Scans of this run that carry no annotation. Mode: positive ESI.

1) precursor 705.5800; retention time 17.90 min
data = [(184.073,999),(185.076,259),(186.077,109)]

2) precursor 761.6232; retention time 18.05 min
data = [(743.692,999),(184.108,924),(703.602,611),(621.332,351),(719.501,293),(523.295,273),(744.582,242),(622.334,186),(702.608,171),(701.579,155),(635.131,113),(634.235,110),(578.492,96),(599.475,81)]

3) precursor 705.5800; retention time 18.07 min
data = [(184.073,999),(185.076,260),(186.077,110),(124.999,36)]

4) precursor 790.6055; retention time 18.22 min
data = [(184.015,999),(649.557,217),(732.659,106),(524.329,72),(731.700,35),(773.761,31),(610.668,30),(506.487,21)]

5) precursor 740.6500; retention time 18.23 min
data = [(184.030,999),(184.955,213),(721.663,129),(722.684,52),(599.512,37),(185.977,30)]

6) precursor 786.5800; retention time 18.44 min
data = [(184.073,999),(186.077,434),(185.076,428),(187.081,95),(124.999,47),(645.483,22),(127.004,21)]

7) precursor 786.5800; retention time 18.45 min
data = [(184.009,999),(186.012,484),(185.012,483),(743.472,143),(645.503,121),(187.006,96)]

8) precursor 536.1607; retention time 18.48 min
data = [(281.050,999),(299.061,811),(415.036,571),(149.044,545),(344.975,195),(341.017,156),(221.084,139),(359.027,137),(223.063,118),(326.965,117),(147.065,115),(167.055,86),(239.095,53),(225.042,38)]

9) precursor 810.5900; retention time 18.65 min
data = [(183.989,999),(185.006,274),(186.000,109)]

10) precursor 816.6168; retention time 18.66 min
data = [(758.647,999),(675.584,162),(631.657,157),(799.754,42),(184.160,42)]

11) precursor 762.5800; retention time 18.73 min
data = [(184.073,999),(185.076,403),(186.077,394),(187.081,77),(124.999,34)]

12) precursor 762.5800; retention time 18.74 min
data = [(184.045,999),(185.046,502),(186.035,471),(187.000,101)]

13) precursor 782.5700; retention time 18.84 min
data = [(183.988,999),(723.476,817),(722.452,142),(599.468,133),(598.459,42)]

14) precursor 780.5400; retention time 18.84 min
data = [(597.484,999),(721.476,685),(146.981,559),(780.549,426),(575.502,308),(184.073,251),(465.236,36)]

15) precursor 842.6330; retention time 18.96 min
data = [(184.073,999),(659.499,564),(146.982,236),(637.519,123),(783.483,69),(636.887,44),(253.756,43),(676.926,42),(701.557,40),(651.998,40),(290.994,38),(495.182,37),(156.812,37),(94.942,36)]

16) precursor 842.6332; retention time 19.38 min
data = [(784.699,999),(783.612,841),(184.026,569),(782.699,161),(657.685,158),(550.501,115),(659.728,52),(767.661,48),(701.705,42),(824.817,28),(532.516,26),(655.155,22)]

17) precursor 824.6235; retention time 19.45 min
data = [(765.544,999),(184.004,407),(766.632,339),(764.514,93),(184.984,77),(824.630,67),(682.953,45),(415.305,35),(641.608,31),(794.852,29),(198.128,25),(640.692,23),(807.654,23)]

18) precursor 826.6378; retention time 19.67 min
data = [(767.563,999),(768.654,815),(184.053,730),(603.628,335),(808.744,242),(462.369,206),(463.342,159),(464.233,146),(766.403,105),(559.674,97),(794.618,97),(643.638,93),(641.607,84),(742.751,78)]

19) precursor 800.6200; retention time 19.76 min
data = [(183.995,999),(771.315,515),(184.988,285),(741.600,196),(464.359,175),(490.407,149),(186.011,121),(585.622,56),(611.566,53),(508.416,31),(676.660,26),(465.419,25),(757.520,24),(416.310,23)]

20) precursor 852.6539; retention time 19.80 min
data = [(793.690,999),(794.749,967),(792.590,237),(834.625,193),(627.624,173),(711.752,165),(669.709,104),(184.032,75),(795.892,71),(490.506,67),(816.708,66),(821.109,64),(629.692,56),(464.396,50)]

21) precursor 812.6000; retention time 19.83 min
data = [(184.033,999),(185.022,289),(186.025,102)]

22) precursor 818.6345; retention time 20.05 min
data = [(760.657,999),(183.982,189),(759.619,179),(758.532,25),(800.668,25)]

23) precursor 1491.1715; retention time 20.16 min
data = [(943.705,999),(760.657,773),(731.638,549),(944.651,373),(761.603,264),(732.629,180),(774.663,89),(745.677,32),(775.735,32),(713.653,20)]

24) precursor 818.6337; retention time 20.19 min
data = [(760.655,999),(183.983,147),(760.023,102),(633.586,28),(789.688,25)]

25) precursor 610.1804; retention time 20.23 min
data = [(355.069,999),(221.084,395),(285.009,385),(281.050,250),(149.044,236),(400.984,202),(299.061,184),(266.998,155),(239.094,134),(415.036,96),(418.994,70),(344.976,66),(147.065,55),(167.055,36)]

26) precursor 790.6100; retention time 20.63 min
data = [(184.073,999),(186.077,446),(185.076,445),(187.081,98),(124.999,37)]

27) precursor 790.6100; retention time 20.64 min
data = [(184.025,999),(185.998,515),(185.011,475),(186.998,88)]

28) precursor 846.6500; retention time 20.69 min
data = [(808.640,999),(183.990,692),(788.651,365),(787.478,208),(809.623,199),(663.700,27),(828.677,25),(661.679,23)]

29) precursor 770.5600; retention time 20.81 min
data = [(184.073,999),(629.539,445),(342.307,243),(341.304,183),(343.310,141),(95.085,67),(628.535,53),(119.085,47),(203.179,47),(204.182,45),(109.101,38),(91.054,38),(627.532,37),(133.101,36)]

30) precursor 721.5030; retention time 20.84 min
data = [(184.052,999),(185.030,215),(597.614,74),(186.045,45),(703.748,37),(575.612,27),(663.510,27),(479.553,23),(596.688,20)]

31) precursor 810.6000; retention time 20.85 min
data = [(184.008,999),(751.507,254),(750.529,248),(792.667,102),(184.959,71),(627.633,48),(626.536,47),(749.622,23)]

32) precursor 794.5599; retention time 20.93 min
data = [(184.073,999),(653.548,237),(264.268,192),(124.999,31),(252.268,21),(282.279,20)]

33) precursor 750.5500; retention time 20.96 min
data = [(184.021,999),(625.579,551),(626.589,440),(390.280,401),(185.023,211),(707.572,117),(364.251,99),(732.708,87),(361.333,73),(609.635,66),(603.666,54),(392.390,51),(387.375,39),(608.652,37)]

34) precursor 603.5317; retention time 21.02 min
data = [(603.540,999),(319.246,289),(263.217,280),(267.194,132),(529.500,89),(245.201,67),(249.196,53),(163.031,44),(175.069,44),(547.507,36),(161.054,35),(149.039,33),(135.075,32),(189.134,31)]

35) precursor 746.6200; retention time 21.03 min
data = [(184.034,999),(604.621,459),(605.559,394),(184.970,128),(603.718,79),(727.665,61),(728.667,42),(505.371,20)]

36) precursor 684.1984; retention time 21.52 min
data = [(341.017,999),(359.028,854),(355.069,637),(221.084,467),(149.044,360),(225.042,324),(429.087,316),(285.009,230),(281.050,185),(400.983,184),(239.094,167),(299.061,163),(266.998,91),(207.032,79)]

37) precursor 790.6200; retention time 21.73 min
data = [(184.026,999),(184.999,254),(747.512,101),(186.017,95)]

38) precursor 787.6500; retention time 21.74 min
data = [(184.008,999),(185.024,209),(769.662,138),(186.005,82)]

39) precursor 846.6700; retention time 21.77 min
data = [(788.687,999),(661.754,195),(184.000,126),(787.769,85),(283.323,28)]

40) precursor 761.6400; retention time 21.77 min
data = [(184.022,999),(185.018,184),(742.676,146),(743.698,43),(186.012,20)]

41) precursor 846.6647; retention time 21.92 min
data = [(184.073,999),(787.550,115),(146.981,101),(641.584,69),(663.563,65),(229.813,46),(124.999,45),(389.475,44),(347.396,42),(770.141,40),(365.943,40),(252.973,39),(735.704,38),(140.819,37)]

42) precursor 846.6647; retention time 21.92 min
data = [(788.691,999),(787.666,330),(661.676,260),(184.144,38),(705.536,23),(816.154,21)]

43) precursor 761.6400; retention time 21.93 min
data = [(183.992,999),(184.950,185),(742.617,141),(743.649,39),(185.949,23)]

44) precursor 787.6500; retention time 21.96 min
data = [(183.979,999),(185.006,241),(769.678,194),(186.001,90)]

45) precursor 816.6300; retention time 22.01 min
data = [(184.008,999),(185.015,225),(186.084,102),(816.627,20)]

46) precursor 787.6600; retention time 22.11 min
data = [(184.046,999),(185.024,243),(769.725,196),(186.037,89)]

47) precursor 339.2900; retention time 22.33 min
data = [(265.301,999),(247.270,523),(135.069,271),(321.193,255),(95.046,251),(121.042,228),(109.067,207),(97.091,188),(81.098,178),(149.048,164),(163.045,159),(123.032,106),(111.146,104),(165.108,100)]

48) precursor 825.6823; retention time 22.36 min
data = [(183.975,999),(807.700,140),(766.585,115),(184.890,72),(765.594,51),(825.678,31),(796.307,28),(795.454,23)]

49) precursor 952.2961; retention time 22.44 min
data = [(903.290,999),(237.050,158),(902.438,128),(681.187,57),(607.172,33),(311.063,27)]

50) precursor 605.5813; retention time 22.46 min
data = [(588.621,999),(570.619,860),(299.269,769),(346.383,639),(587.931,82),(569.795,63),(300.257,39),(345.422,34)]

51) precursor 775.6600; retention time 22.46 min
data = [(184.078,999),(185.047,301),(757.697,209),(186.034,114)]

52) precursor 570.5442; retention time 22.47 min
data = [(570.549,999),(272.266,473),(225.149,217),(299.222,199),(254.241,111),(328.304,76),(271.279,62),(135.014,51),(496.507,46),(207.162,26),(149.058,26),(137.043,25),(123.031,23),(121.009,18)]

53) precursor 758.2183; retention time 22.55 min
data = [(281.050,999),(299.061,813),(341.017,704),(184.073,698),(149.044,673),(415.036,639),(359.028,625),(221.084,512),(355.069,510),(225.042,309),(429.087,201),(344.976,183),(239.094,179),(285.009,141)]

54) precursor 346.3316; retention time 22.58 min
data = [(272.273,999),(135.013,185),(329.260,172),(149.041,140),(121.057,136),(328.371,129),(158.192,79),(108.988,75),(123.091,72),(311.253,68),(95.119,63),(110.116,59),(97.070,58),(96.125,52)]

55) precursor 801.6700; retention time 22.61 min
data = [(184.037,999),(185.023,266),(783.742,213),(186.052,85)]

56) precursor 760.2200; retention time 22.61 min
data = [(184.073,999),(281.050,177),(149.044,171),(299.061,147),(221.084,97),(341.017,95),(359.027,88),(225.042,75),(282.050,74),(283.047,67),(417.034,65),(415.036,65),(300.061,63),(355.069,63)]

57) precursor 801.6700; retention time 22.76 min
data = [(184.082,999),(185.058,238),(783.764,168),(186.048,58)]

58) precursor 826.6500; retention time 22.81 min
data = [(184.034,999),(185.015,141),(767.764,90),(186.041,37),(796.481,34),(766.617,32)]

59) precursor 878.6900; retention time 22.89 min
data = [(184.026,999),(185.003,232),(186.011,63),(591.610,30),(848.618,21)]

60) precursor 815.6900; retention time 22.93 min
data = [(184.049,999),(185.047,258),(797.777,215),(796.863,82),(186.024,81)]

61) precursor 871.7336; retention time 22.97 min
data = [(184.073,999),(268.130,261),(185.076,126),(250.119,124),(269.133,62),(104.106,59),(251.122,47),(688.537,37),(124.999,33)]

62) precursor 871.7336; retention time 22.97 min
data = [(787.728,999),(268.128,910),(688.641,520),(813.625,409),(812.676,386),(269.102,240),(786.724,119),(184.043,116),(250.244,112),(853.739,78),(689.737,73),(687.821,66),(826.810,59),(633.515,57)]

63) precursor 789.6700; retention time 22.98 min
data = [(184.046,999),(185.017,251),(771.748,171),(186.005,78),(770.668,52)]

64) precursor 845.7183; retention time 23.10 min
data = [(816.461,999),(827.683,811),(184.066,739),(845.726,490),(268.189,465),(789.523,409),(662.699,259),(683.751,256),(786.674,214),(787.784,188),(607.423,171),(676.138,163),(269.171,162),(761.659,158)]

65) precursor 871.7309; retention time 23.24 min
data = [(184.073,999),(185.076,237),(186.077,148),(688.611,94),(268.130,56),(104.107,49),(635.386,48),(124.999,31)]

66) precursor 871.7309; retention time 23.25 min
data = [(688.582,999),(812.592,984),(813.607,545),(853.685,366),(795.660,357),(184.061,325),(854.699,244),(811.813,216),(852.815,193),(635.390,165),(787.747,161),(842.580,112),(687.510,112),(268.111,106)]

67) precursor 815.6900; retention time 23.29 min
data = [(184.045,999),(797.766,177),(185.012,154),(186.016,51)]

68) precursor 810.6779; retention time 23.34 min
data = [(184.073,999),(627.586,502),(751.578,192),(146.981,86),(626.582,80),(124.999,40),(185.076,29),(750.575,22)]

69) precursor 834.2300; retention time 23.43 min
data = [(184.073,999),(355.069,48),(357.065,37),(356.070,23),(221.084,23)]

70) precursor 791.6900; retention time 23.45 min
data = [(184.073,999),(185.076,251),(186.077,91),(667.618,83),(124.999,26)]

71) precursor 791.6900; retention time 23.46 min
data = [(184.063,999),(667.723,342),(185.020,303),(773.760,121),(186.023,99),(666.758,38)]

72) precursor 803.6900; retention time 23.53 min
data = [(184.034,999),(185.024,258),(785.701,240),(186.033,93)]

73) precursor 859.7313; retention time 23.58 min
data = [(184.073,999),(385.272,138),(386.276,134),(124.999,43),(474.368,39),(475.373,36),(131.085,31),(104.107,30),(377.400,27),(781.563,22),(93.070,21),(91.054,20)]

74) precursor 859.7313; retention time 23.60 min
data = [(475.339,999),(474.375,971),(841.652,488),(829.784,266),(385.267,166),(386.354,163),(184.004,127),(823.681,70),(800.687,68),(676.610,66),(718.571,61),(799.660,57),(413.307,56),(830.687,55)]

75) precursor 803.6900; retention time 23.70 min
data = [(183.996,999),(184.986,209),(785.714,182),(185.996,68)]

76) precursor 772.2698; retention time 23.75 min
data = [(221.084,999),(225.042,629),(149.044,500),(281.050,361),(239.094,352),(299.061,310),(295.102,208),(207.032,149),(355.069,112),(147.065,98),(167.055,82),(369.121,72),(184.073,59),(209.011,46)]

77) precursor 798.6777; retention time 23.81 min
data = [(184.073,999),(264.268,154),(185.076,113),(124.999,36),(278.281,30),(739.542,29),(146.981,26)]

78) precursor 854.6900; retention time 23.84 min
data = [(183.994,999),(795.609,121),(794.607,67),(184.921,54),(592.484,20)]

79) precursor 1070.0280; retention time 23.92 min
data = [(724.579,999),(725.576,693),(465.539,460),(467.543,215),(723.574,195),(627.664,140),(1011.033,100),(1052.135,98),(1010.179,78),(1013.848,76),(761.526,51),(626.699,44),(726.712,42),(837.816,38)]

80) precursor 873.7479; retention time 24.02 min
data = [(184.073,999),(185.077,111),(268.129,83),(216.063,50),(104.106,48),(682.821,45),(164.044,40),(681.069,39),(362.834,38),(775.617,38),(291.361,37),(219.078,35),(391.654,35),(356.147,34)]

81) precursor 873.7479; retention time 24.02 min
data = [(815.617,999),(635.426,850),(855.877,848),(690.597,813),(856.834,675),(789.744,525),(268.145,513),(814.566,384),(599.600,361),(844.604,287),(590.505,253),(184.016,245),(838.784,219),(854.865,193)]

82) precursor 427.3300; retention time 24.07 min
data = [(427.326,999),(418.321,893),(418.822,394),(264.268,57),(240.030,45),(308.212,32),(295.204,31),(162.946,30),(184.073,23),(180.957,18)]

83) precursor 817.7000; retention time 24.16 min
data = [(183.992,999),(184.979,275),(799.741,272),(186.034,94)]

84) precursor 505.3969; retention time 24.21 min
data = [(496.999,999),(487.370,534),(488.326,321),(447.283,153),(445.347,120),(495.949,93),(427.353,77),(470.324,76),(469.364,73),(267.223,56),(389.377,52),(477.185,52),(484.156,50),(428.210,43)]

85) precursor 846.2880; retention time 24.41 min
data = [(221.084,999),(184.073,714),(225.042,666),(149.044,412),(281.050,355),(239.094,351),(299.061,302),(295.102,195),(207.032,156),(355.069,115),(185.077,114),(147.065,95),(167.055,90),(369.121,73)]

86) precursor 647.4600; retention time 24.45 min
data = [(441.369,999),(591.498,325),(385.297,118),(347.236,76),(535.414,25)]

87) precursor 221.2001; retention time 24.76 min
data = [(203.095,999),(177.050,341),(161.071,318),(162.104,267),(175.216,255),(193.181,224),(204.076,106),(121.132,106),(109.096,104),(136.146,95),(163.146,69),(125.026,63),(135.023,50),(137.035,47)]

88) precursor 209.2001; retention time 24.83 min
data = [(191.028,999),(148.926,634),(182.152,607),(167.088,404),(139.085,217),(192.129,174),(100.133,132),(151.103,114),(166.208,98),(153.156,85),(163.102,76),(135.108,67),(83.058,64),(124.137,59)]

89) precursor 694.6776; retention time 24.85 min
data = [(676.746,999),(694.683,599),(677.734,333),(659.704,140),(311.350,129),(636.645,110),(658.831,109),(395.470,100),(309.329,88),(635.736,87),(551.541,87),(634.510,81),(523.168,46),(389.381,45)]

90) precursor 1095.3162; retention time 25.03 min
data = [(1077.979,999),(1078.914,629),(787.674,383),(789.700,350),(815.674,268),(751.743,259),(1079.721,232),(1052.263,215),(1086.892,198),(788.897,190),(1037.945,170),(1056.311,167),(1036.881,156),(964.825,154)]

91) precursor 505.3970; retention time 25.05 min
data = [(496.787,999),(487.355,940),(497.448,483),(488.360,478),(445.359,205),(447.200,165),(469.401,137),(444.653,136),(461.304,123),(417.328,116),(282.933,115),(470.229,109),(429.331,93),(443.313,91)]

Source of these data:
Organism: Homo sapiens
Instrument: LTQ Velos ETD
Method: LC-MS/MS lipidomics, positive mode
Clinical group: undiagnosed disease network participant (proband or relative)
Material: blood plasma
Study: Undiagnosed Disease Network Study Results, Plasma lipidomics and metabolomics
